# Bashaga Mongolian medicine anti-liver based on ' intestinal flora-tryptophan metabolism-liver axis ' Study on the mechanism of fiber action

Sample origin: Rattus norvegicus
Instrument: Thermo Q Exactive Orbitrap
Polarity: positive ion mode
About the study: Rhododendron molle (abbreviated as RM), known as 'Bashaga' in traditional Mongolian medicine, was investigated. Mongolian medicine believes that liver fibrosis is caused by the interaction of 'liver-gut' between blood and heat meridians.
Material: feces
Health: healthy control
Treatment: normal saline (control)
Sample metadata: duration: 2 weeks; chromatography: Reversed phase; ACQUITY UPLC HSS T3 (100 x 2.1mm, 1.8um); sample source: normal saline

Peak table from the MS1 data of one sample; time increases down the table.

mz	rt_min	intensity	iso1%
479.350	11.47	1.1e6	28
645.412	11.47	8.6e5	48
439.358	11.47	7.9e5	-
603.498	11.47	5.6e5	36
447.347	11.47	5.3e5	32
385.383	11.47	5.1e5	-
283.263	11.47	5.1e5	-
625.504	11.47	4.6e5	-
747.442	11.47	3.6e5	-
380.301	11.47	3.2e5	-
440.286	11.47	2.7e5	-
243.084	11.47	2.1e5	-
657.433	11.47	2.0e5	-
746.511	11.51	8.9e5	-
584.359	11.51	7.9e5	-
360.228	11.51	2.8e5	-
374.727	11.51	2.4e5	-
850.251	11.51	2.1e5	-
206.021	11.51	1.4e5	-
483.345	11.55	8.7e5	-
443.352	11.55	5.9e5	33
675.481	11.55	5.2e5	-
415.357	11.55	4.6e5	-
457.331	11.55	4.5e5	-
412.254	11.55	3.3e5	-
455.350	11.55	3.2e5	-
429.373	11.55	3.1e5	-
613.480	11.55	2.5e5	-
389.249	11.55	2.1e5	-
447.257	11.55	2.0e5	-
585.476	11.55	1.8e5	-
326.197	11.55	1.2e5	-
284.295	11.58	1.5e6	-
382.244	11.58	2.7e5	-
477.358	11.58	1.7e5	-
210.157	11.58	1.3e5	-
248.149	11.62	3.3e5	-
716.441	11.62	1.9e5	-
393.286	11.62	1.5e5	-
309.279	11.65	1.2e6	-
432.369	11.65	1.2e6	-
441.373	11.65	9.4e5	-
417.300	11.65	6.3e5	-
689.401	11.65	4.3e5	-
393.298	11.65	4.2e5	-
529.342	11.65	3.9e5	-
261.222	11.65	3.7e5	-
423.362	11.65	3.6e5	-
855.121	11.65	3.4e5	-
649.449	11.65	2.8e5	-
721.324	11.65	2.8e5	-
805.484	11.65	2.6e5	-
639.538	11.65	2.1e5	-
221.012	11.65	1.9e5	-
659.354	11.65	1.9e5	-
125.071	11.65	1.8e5	-
821.602	11.65	1.5e5	-
482.337	11.69	1.2e6	-
165.091	11.69	7.0e5	-
593.478	11.69	5.4e5	-
577.483	11.69	3.8e5	-
733.549	11.69	2.9e5	-
670.364	11.69	2.7e5	-
622.505	11.69	2.4e5	-
200.267	11.69	2.2e5	-
200.207	11.69	2.1e5	-
854.132	11.69	1.9e5	-
673.465	11.69	1.8e5	-
182.009	11.69	1.6e5	-
411.362	11.72	1.2e6	38
393.352	11.72	3.2e5	-
777.576	11.72	2.7e5	-
287.273	11.72	2.7e5	-
174.128	11.72	2.3e5	-
775.437	11.72	2.2e5	-
228.233	11.72	2.1e5	-
425.378	11.76	1.6e6	-
426.381	11.76	7.5e5	-
443.808	11.76	1.8e5	-
158.154	11.76	1.7e5	-
432.769	11.76	1.6e5	-
346.311	11.80	1.4e6	-
112.051	11.80	1.0e6	-
201.235	11.80	7.6e5	-
140.082	11.80	3.3e5	-
594.480	11.80	2.1e5	-
101.035	11.80	2.0e5	-
719.448	11.80	1.7e5	-
432.360	11.83	1.9e6	31
399.399	11.83	1.4e6	36
454.342	11.83	1.2e6	32
413.342	11.83	8.8e5	-
130.154	11.83	7.6e5	-
469.329	11.83	6.2e5	-
587.467	11.83	4.2e5	48
685.204	11.83	4.0e5	-
619.492	11.83	3.1e5	-
443.297	11.83	3.1e5	-
612.323	11.83	3.0e5	-
636.519	11.83	2.9e5	-
301.289	11.83	2.7e5	-
145.981	11.83	2.6e5	-
556.312	11.83	2.3e5	-
270.331	11.83	2.1e5	-
341.230	11.83	2.1e5	-
426.234	11.83	1.9e5	-
274.238	11.83	1.8e5	-
627.497	11.83	1.7e5	-
473.308	11.83	1.1e5	-
355.246	11.83	1.0e5	-
600.416	11.87	6.1e5	-
545.323	11.87	3.9e5	-
440.228	11.87	3.3e5	-
613.444	11.87	3.1e5	-
110.072	11.87	2.7e5	-
595.434	11.87	2.4e5	-
241.105	11.87	1.8e5	-
716.369	11.87	1.7e5	-
666.566	11.87	1.7e5	-
573.413	11.87	1.6e5	-
528.318	11.87	1.4e5	-
256.264	11.90	9.6e5	-
399.326	11.90	4.7e5	-
717.396	11.90	2.1e5	-
646.577	11.90	1.5e5	-
684.203	11.94	6.9e5	-
411.326	11.94	6.1e5	-
109.522	11.94	5.0e5	-
199.181	11.94	4.2e5	-
324.202	11.94	4.0e5	-
172.170	11.94	3.9e5	-
203.180	11.94	3.8e5	-
855.372	11.94	3.1e5	-
200.217	11.94	2.9e5	-
109.102	11.94	2.6e5	-
690.404	11.94	2.2e5	-
410.312	11.94	2.1e5	-
231.211	11.94	1.9e5	-
200.263	11.94	1.7e5	-
130.145	11.94	1.7e5	-
200.228	11.97	2.0e6	-
312.326	11.97	1.4e6	-
537.395	11.97	1.4e6	27
130.154	11.97	1.1e6	-
401.342	11.97	1.1e6	-
102.128	11.97	1.1e6	-
393.351	11.97	8.7e5	-
419.352	11.97	7.4e5	-
431.352	11.97	7.2e5	-
177.164	11.97	6.6e5	-
189.164	11.97	5.0e5	-
149.133	11.97	4.5e5	-
610.185	11.97	4.4e5	64
217.195	11.97	4.0e5	-
162.113	11.97	4.0e5	-
135.117	11.97	3.7e5	-
383.331	11.97	3.6e5	-
163.148	11.97	3.6e5	-
129.147	11.97	3.5e5	-
191.179	11.97	3.4e5	-
556.407	11.97	3.1e5	-
121.102	11.97	2.6e5	-
498.328	11.97	2.3e5	-
648.489	11.97	2.2e5	-
572.364	11.97	2.1e5	-
130.199	11.97	2.0e5	-
181.949	11.97	1.2e5	-
202.238	11.97	1.1e5	-
557.446	12.01	2.5e5	-
833.478	12.01	1.6e5	-
113.519	12.01	1.4e5	-
298.311	12.04	8.5e5	-
423.362	12.04	4.7e5	-
728.405	12.04	1.9e5	-
620.525	12.08	2.6e5	-
139.915	12.12	2.7e5	-
200.258	12.12	2.4e5	-
310.311	12.15	1.8e6	27
645.412	12.15	6.7e5	-
640.457	12.15	2.5e5	-
694.479	12.15	1.4e5	-
563.340	12.15	1.3e5	-
769.424	12.15	1.2e5	-
447.287	12.19	1.2e6	-
208.021	12.19	2.9e5	-
854.870	12.19	2.5e5	-
470.276	12.19	2.4e5	-
185.989	12.19	2.1e5	-
797.332	12.19	2.0e5	-
397.347	12.19	1.8e5	-
192.945	12.22	1.2e6	-
110.522	12.22	9.1e5	-
203.971	12.22	9.0e5	-
100.511	12.22	6.7e5	-
243.003	12.22	6.6e5	-
856.360	12.22	4.9e5	-
857.598	12.22	3.3e5	-
260.932	12.22	3.2e5	-
600.415	12.22	3.2e5	-
125.071	12.22	2.1e5	-
277.922	12.26	1.2e6	-
362.900	12.26	1.1e6	-
628.195	12.26	7.8e5	-
188.979	12.26	2.9e5	-
100.957	12.26	2.7e5	-
270.330	12.26	2.6e5	-
599.410	12.26	2.5e5	-
617.833	12.26	2.3e5	-
181.950	12.26	2.1e5	-
146.154	12.26	2.1e5	-
115.965	12.26	2.0e5	-
112.051	12.29	1.7e6	-
425.378	12.29	1.4e6	32
209.013	12.29	1.4e6	-
125.084	12.29	6.6e5	-
138.066	12.29	5.2e5	-
413.342	12.29	4.9e5	-
101.071	12.29	4.5e5	-
336.238	12.29	3.4e5	-
140.985	12.29	2.9e5	-
642.479	12.29	2.7e5	-
385.293	12.29	2.3e5	-
143.959	12.29	2.0e5	-
279.159	12.29	1.8e5	-
633.454	12.29	1.6e5	-
263.237	12.33	1.6e6	-
385.347	12.33	9.8e5	-
489.231	12.33	5.9e5	-
547.273	12.33	5.7e5	-
439.319	12.33	5.5e5	-
425.340	12.33	5.2e5	-
583.414	12.33	4.1e5	-
591.336	12.33	4.0e5	-
532.855	12.33	3.9e5	-
417.210	12.33	3.7e5	-
646.416	12.33	3.5e5	-
517.371	12.33	3.2e5	-
617.476	12.33	3.0e5	-
519.278	12.33	2.9e5	-
461.236	12.33	2.7e5	-
355.246	12.33	2.5e5	-
719.448	12.33	2.4e5	-
200.313	12.33	2.1e5	-
534.298	12.33	2.1e5	-
113.071	12.33	2.0e5	-
693.330	12.33	2.0e5	-
520.252	12.33	1.7e5	-
152.995	12.33	1.7e5	-
303.272	12.33	1.5e5	-
120.026	12.37	1.6e6	-
462.463	12.37	7.7e5	-
447.877	12.37	7.0e5	-
121.024	12.37	5.5e5	-
498.270	12.37	3.8e5	-
244.998	12.37	3.7e5	-
393.298	12.37	3.6e5	-
473.345	12.37	3.4e5	-
387.199	12.37	3.3e5	-
301.126	12.37	3.0e5	-
782.563	12.37	2.9e5	-
359.168	12.37	2.7e5	-
429.282	12.37	2.4e5	-
675.320	12.37	2.3e5	-
158.097	12.37	2.2e5	-
178.991	12.37	1.8e5	-
476.255	12.37	1.8e5	-
429.374	12.40	1.5e6	28
132.035	12.40	9.3e5	-
112.520	12.40	9.2e5	-
133.530	12.40	5.7e5	-
471.300	12.40	3.9e5	-
486.431	12.40	3.7e5	-
108.518	12.40	2.8e5	-
570.422	12.40	2.3e5	-
443.299	12.40	2.1e5	-
467.205	12.40	1.9e5	-
468.358	12.44	2.0e6	32
113.017	12.44	1.8e6	-
326.342	12.44	1.6e6	-
165.091	12.44	1.4e6	-
401.342	12.44	9.5e5	-
133.033	12.44	3.6e5	-
134.530	12.44	2.2e5	-
657.470	12.44	2.0e5	-
218.139	12.44	1.8e5	-
274.238	12.44	1.7e5	-
553.390	12.47	1.9e6	33
629.476	12.47	1.1e6	38
589.483	12.47	9.3e5	34
531.409	12.47	8.9e5	-
559.518	12.47	4.3e5	37
537.536	12.47	4.1e5	-
411.326	12.47	3.5e5	-
597.449	12.47	3.0e5	56
485.359	12.47	2.6e5	-
145.981	12.47	2.6e5	-
211.011	12.47	2.4e5	-
751.372	12.47	2.0e5	-
620.525	12.47	2.0e5	-
325.938	12.47	2.0e5	-
123.941	12.47	1.8e5	-
208.015	12.47	1.5e5	-
184.014	12.47	1.5e5	-
341.266	12.47	1.4e5	-
584.422	12.51	9.3e5	46
423.326	12.51	5.0e5	-
182.018	12.51	3.5e5	-
663.283	12.51	1.7e5	-
765.533	12.51	1.5e5	-
369.352	12.58	8.4e5	27
659.486	12.58	7.1e5	64
649.449	12.58	3.9e5	-
461.363	12.58	2.6e5	-
200.259	12.58	2.2e5	-
548.277	12.58	2.1e5	-
494.812	12.58	2.1e5	-
381.352	12.62	1.0e6	-
125.084	12.62	6.4e5	-
140.082	12.62	4.4e5	-
466.374	12.62	4.0e5	-
443.353	12.62	3.5e5	-
286.907	12.62	3.2e5	-
321.279	12.62	2.4e5	-
454.338	12.62	1.1e5	-
184.206	12.62	1.0e5	-
284.911	12.65	7.5e5	-
855.121	12.65	4.2e5	-
587.383	12.65	2.9e5	-
326.378	12.65	2.7e5	-
721.507	12.65	2.1e5	-
603.498	12.65	1.6e5	-
200.202	12.65	1.4e5	-
629.502	12.65	1.2e5	-
792.605	12.69	5.4e5	-
862.684	12.69	5.1e5	-
664.457	12.69	4.8e5	-
397.383	12.69	3.4e5	-
439.319	12.69	2.3e5	-
797.581	12.69	2.1e5	-
403.748	12.69	1.3e5	-
415.357	12.72	1.9e6	35
437.339	12.72	1.5e6	45
371.316	12.72	1.3e6	-
397.347	12.72	1.2e6	41
615.790	12.72	1.3e5	-
203.247	12.72	1.2e5	-
680.481	12.72	1.2e5	-
663.454	12.80	1.1e6	-
130.154	12.80	9.0e5	-
445.835	12.80	4.4e5	-
324.202	12.80	2.8e5	-
530.813	12.80	2.1e5	-
465.371	12.83	1.7e6	42
407.368	12.83	5.7e5	-
686.438	12.83	2.6e5	-
435.323	12.90	4.2e5	-
